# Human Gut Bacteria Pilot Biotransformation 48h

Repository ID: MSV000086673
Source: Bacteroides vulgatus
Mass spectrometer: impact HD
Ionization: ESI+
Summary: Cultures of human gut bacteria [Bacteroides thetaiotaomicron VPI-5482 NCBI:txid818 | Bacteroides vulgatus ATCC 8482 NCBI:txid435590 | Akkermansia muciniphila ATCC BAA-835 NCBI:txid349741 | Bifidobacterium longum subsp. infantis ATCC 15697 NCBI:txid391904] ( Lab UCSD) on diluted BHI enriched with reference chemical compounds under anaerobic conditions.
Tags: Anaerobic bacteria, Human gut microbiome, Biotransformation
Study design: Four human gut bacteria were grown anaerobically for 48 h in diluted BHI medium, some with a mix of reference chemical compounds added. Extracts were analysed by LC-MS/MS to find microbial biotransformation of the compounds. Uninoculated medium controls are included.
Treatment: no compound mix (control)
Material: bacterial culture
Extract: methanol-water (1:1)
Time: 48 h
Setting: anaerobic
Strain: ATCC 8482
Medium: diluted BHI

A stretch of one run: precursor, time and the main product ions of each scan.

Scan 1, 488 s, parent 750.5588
m/z	RelativeIntensity
86.0977	40.89
88.1121	100.00
89.1163	14.64
107.9672	4.90
176.0654	5.01
319.1205	4.44
495.2660	5.18
551.3168	8.09
607.3883	18.51
608.3831	9.45
663.4512	10.59
664.4599	7.75
685.4318	32.74
686.4381	8.48

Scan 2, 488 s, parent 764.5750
m/z	RelativeIntensity
101.0699	5.98
102.1278	78.12
103.1301	5.06
106.0653	3.31
107.9673	3.70
181.0854	2.65
196.9926	3.07
495.2647	3.84
607.3949	4.90
663.4487	4.43
685.4358	100.00
686.4375	28.91
687.4420	5.09
703.4500	3.27

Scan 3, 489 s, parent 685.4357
m/z	RelativeIntensity
685.4357	100.00

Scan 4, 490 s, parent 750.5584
m/z	RelativeIntensity
86.0960	27.34
87.0994	4.14
88.1127	100.00
89.1156	6.19
176.0656	3.91
495.2673	5.36
519.2626	3.24
551.3312	7.71
607.3910	15.83
608.3976	4.34
663.4463	7.06
664.4626	3.34
685.4335	26.95
686.4363	11.85

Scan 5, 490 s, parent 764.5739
m/z	RelativeIntensity
100.1136	3.87
101.0707	2.92
102.1281	65.97
103.1311	4.36
107.9669	3.57
176.0653	3.01
184.8903	2.34
551.3283	3.39
663.4521	3.08
685.4337	100.00
686.4388	27.05
687.4440	4.00
703.4385	2.20

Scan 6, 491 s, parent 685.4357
m/z	RelativeIntensity
685.4352	100.00

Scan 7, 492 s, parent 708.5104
m/z	RelativeIntensity
196.9939	5.09
253.1468	4.79
439.1982	5.63
495.2641	64.60
496.2673	27.37
551.3267	92.58
552.3297	57.13
553.3373	7.73
607.3896	100.00
608.3921	45.80
609.3954	12.99
663.4534	63.18
664.4578	42.16
665.4613	19.29

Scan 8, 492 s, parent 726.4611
m/z	RelativeIntensity
685.4351	100.00
686.4387	49.80
687.4426	11.42

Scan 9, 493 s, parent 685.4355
m/z	RelativeIntensity
685.4355	100.00

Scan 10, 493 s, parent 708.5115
m/z	RelativeIntensity
107.9653	6.17
196.9932	6.17
439.2027	10.68
495.2651	52.49
496.2671	23.18
551.3306	87.99
552.3301	35.42
607.3931	100.00
608.3924	29.35
609.3983	11.04
663.4526	50.63
664.4586	37.16
665.4541	8.16
687.4701	5.81

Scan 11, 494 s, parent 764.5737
m/z	RelativeIntensity
100.1140	4.27
101.0735	4.48
102.1279	55.66
103.1327	3.82
104.9895	3.64
495.2562	2.04
551.3230	2.11
607.3882	4.16
664.4407	2.04
685.4350	100.00
686.4408	31.10
687.4371	7.93

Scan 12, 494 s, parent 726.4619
m/z	RelativeIntensity
685.4356	100.00
686.4389	46.92
687.4417	10.66

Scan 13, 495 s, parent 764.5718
m/z	RelativeIntensity
100.1138	4.71
101.0721	6.01
102.1280	68.55
103.1311	6.01
551.3267	3.71
607.3967	3.74
663.4673	2.06
685.4357	100.00
686.4413	28.10
687.4431	6.73
761.4211	3.65

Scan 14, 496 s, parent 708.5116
m/z	RelativeIntensity
176.0652	5.51
439.2043	11.92
495.2657	70.07
496.2690	15.50
551.3273	80.91
552.3331	34.96
553.3345	6.63
607.3949	100.00
608.3967	51.27
609.3937	7.43
663.4551	63.92
664.4587	38.48
665.4616	12.24
688.4748	4.28

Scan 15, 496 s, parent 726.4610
m/z	RelativeIntensity
685.4360	100.00
686.4390	47.34
687.4435	11.47

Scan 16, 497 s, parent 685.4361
m/z	RelativeIntensity
685.4361	100.00

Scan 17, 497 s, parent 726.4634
m/z	RelativeIntensity
685.4362	100.00
686.4396	47.95
687.4436	10.74

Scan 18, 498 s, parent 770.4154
m/z	RelativeIntensity
685.4362	100.00
686.4395	42.41
687.4440	13.72

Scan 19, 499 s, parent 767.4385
m/z	RelativeIntensity
102.1277	35.89
103.1307	3.19
685.4345	100.00
686.4398	38.57
687.4415	9.51

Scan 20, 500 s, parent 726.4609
m/z	RelativeIntensity
685.4355	100.00
686.4391	49.49
687.4427	12.05

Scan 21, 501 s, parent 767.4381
m/z	RelativeIntensity
102.1281	31.20
103.1305	3.53
685.4351	100.00
686.4388	38.50
687.4434	9.60

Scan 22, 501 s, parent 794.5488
m/z	RelativeIntensity
130.1586	18.84
132.1013	25.95
132.1381	22.46
132.9884	7.03
495.2649	38.96
496.2703	12.89
551.3270	75.88
552.3322	28.64
607.3911	100.00
608.3939	43.77
609.3972	11.25
663.4538	88.28
664.4565	39.58
665.4621	9.26

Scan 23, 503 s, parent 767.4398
m/z	RelativeIntensity
102.1280	27.76
685.4360	100.00
686.4420	41.02
687.4434	7.72

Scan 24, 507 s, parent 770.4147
m/z	RelativeIntensity
110.0605	2.50
685.4367	100.00
686.4414	44.31
687.4441	13.62
688.4388	2.12

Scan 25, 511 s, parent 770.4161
m/z	RelativeIntensity
104.9924	2.31
685.4356	100.00
686.4393	45.95
687.4424	12.98

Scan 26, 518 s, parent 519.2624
m/z	RelativeIntensity
132.9887	5.62
176.0658	10.52
181.0854	3.41
197.0797	4.94
433.3318	3.11
517.2615	3.87
517.3806	9.66
519.2612	100.00

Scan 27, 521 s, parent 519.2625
m/z	RelativeIntensity
138.0687	2.86
176.0688	6.29
196.9983	3.64
209.0756	3.68
337.1026	4.64
516.3328	3.16
517.3675	11.61
519.2615	100.00

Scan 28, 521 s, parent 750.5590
m/z	RelativeIntensity
84.0816	9.48
86.0968	33.50
88.1130	100.00
89.1155	13.40
179.0735	5.00
197.0849	4.88
237.1092	5.62
345.1540	5.68
495.2684	8.01
496.2588	4.88
551.3291	11.30
607.4010	7.61
663.4504	10.68
685.4353	15.44

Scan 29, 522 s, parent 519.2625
m/z	RelativeIntensity
176.0656	16.69
181.9510	2.68
193.0847	3.04
195.1002	2.64
197.0781	6.59
251.1276	3.99
283.1135	2.96
517.3773	4.86
519.2639	100.00

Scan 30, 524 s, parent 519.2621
m/z	RelativeIntensity
159.0396	3.09
176.0672	9.83
195.1020	3.25
197.0780	3.89
211.0966	4.17
237.1189	3.09
295.1429	3.13
517.3068	4.90
517.3721	12.27
519.2623	100.00

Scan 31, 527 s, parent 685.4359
m/z	RelativeIntensity
685.4362	100.00

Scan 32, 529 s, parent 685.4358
m/z	RelativeIntensity
685.4355	100.00

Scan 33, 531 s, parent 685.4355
m/z	RelativeIntensity
685.4347	100.00

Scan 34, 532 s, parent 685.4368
m/z	RelativeIntensity
685.4364	100.00

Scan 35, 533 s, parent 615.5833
m/z	RelativeIntensity
107.9670	3.78
137.0623	1.85
186.9992	2.01
193.0868	2.60
195.0983	1.77
196.9940	2.11
209.0800	2.55
295.1464	3.20
334.2100	1.82
351.1783	3.49
613.5416	3.15
615.5820	100.00

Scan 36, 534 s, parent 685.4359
m/z	RelativeIntensity
685.4355	100.00

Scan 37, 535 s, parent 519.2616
m/z	RelativeIntensity
121.0628	3.18
132.9872	2.73
176.0663	10.14
196.9933	3.74
197.0804	4.34
346.9828	2.45
465.2414	2.80
517.2543	2.55
517.3105	4.48
517.3776	6.40
519.2610	100.00

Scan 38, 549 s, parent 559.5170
m/z	RelativeIntensity
104.9927	6.88
107.9663	6.07
123.0421	5.01
135.0018	3.78
162.0515	4.07
176.0641	7.68
184.8885	12.14
187.0001	4.12
187.9937	3.10
519.2708	9.93
557.3630	3.06
557.4398	3.10
557.4990	5.56
559.5186	100.00

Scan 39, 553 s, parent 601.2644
m/z	RelativeIntensity
107.9674	24.84
123.0408	6.53
184.8905	12.26
242.8475	7.64
253.0679	5.89
269.8694	9.23
284.8106	10.75
295.1460	5.26
519.2625	100.00
520.2683	34.79
561.9152	7.96
577.9411	6.85
579.9301	21.02
580.9308	14.25

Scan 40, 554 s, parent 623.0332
m/z	RelativeIntensity
107.9671	9.26
184.8890	5.68
289.9380	6.68
331.9518	6.84
353.9554	6.41
393.9759	9.48
413.9730	8.51
415.9718	11.91
455.9859	16.55
475.9901	21.27
477.9905	20.54
540.0057	88.76
558.0172	24.04
623.0319	100.00

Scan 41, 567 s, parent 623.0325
m/z	RelativeIntensity
331.9548	5.42
351.9602	5.90
353.9571	4.83
393.9717	12.86
413.9754	9.13
415.9742	14.31
455.9874	12.23
475.9949	11.32
477.9907	26.29
540.0057	77.86
541.0085	7.67
558.0171	29.87
559.0198	3.85
623.0327	100.00

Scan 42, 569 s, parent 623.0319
m/z	RelativeIntensity
289.9417	4.07
291.9380	4.13
331.9543	9.49
351.9589	6.07
393.9698	14.86
413.9778	9.72
415.9738	12.49
455.9862	13.41
475.9937	15.70
477.9889	26.40
540.0065	76.74
541.0079	8.63
558.0168	28.86
623.0316	100.00

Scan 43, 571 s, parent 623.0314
m/z	RelativeIntensity
331.9527	6.77
351.9589	5.09
393.9704	13.60
413.9773	9.35
415.9726	8.75
455.9879	14.12
457.9830	5.14
475.9940	14.07
477.9905	26.78
540.0068	76.61
541.0080	8.04
558.0161	28.11
623.0328	100.00

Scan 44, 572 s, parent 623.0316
m/z	RelativeIntensity
289.9454	5.15
331.9545	6.72
351.9603	4.99
393.9711	13.15
413.9773	10.20
415.9716	9.17
455.9884	13.67
457.9836	3.68
475.9926	16.24
477.9898	32.91
540.0062	82.17
541.0095	8.32
558.0163	29.13
623.0323	100.00

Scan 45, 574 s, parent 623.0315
m/z	RelativeIntensity
289.9449	5.04
331.9548	6.99
351.9598	6.48
393.9703	14.52
413.9758	10.83
415.9739	9.65
455.9871	15.05
457.9828	4.43
475.9945	18.28
477.9898	29.75
540.0066	84.10
541.0091	8.76
558.0171	30.71
623.0319	100.00

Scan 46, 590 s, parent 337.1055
m/z	RelativeIntensity
101.9495	46.46
119.9596	21.12
134.9547	15.27
152.9655	9.74
155.9820	23.93
168.9624	9.98
178.9444	12.87
179.9639	34.91
196.9567	14.18
197.9750	78.47
199.9734	10.75
215.9854	100.00
258.9891	13.88
337.1074	17.22
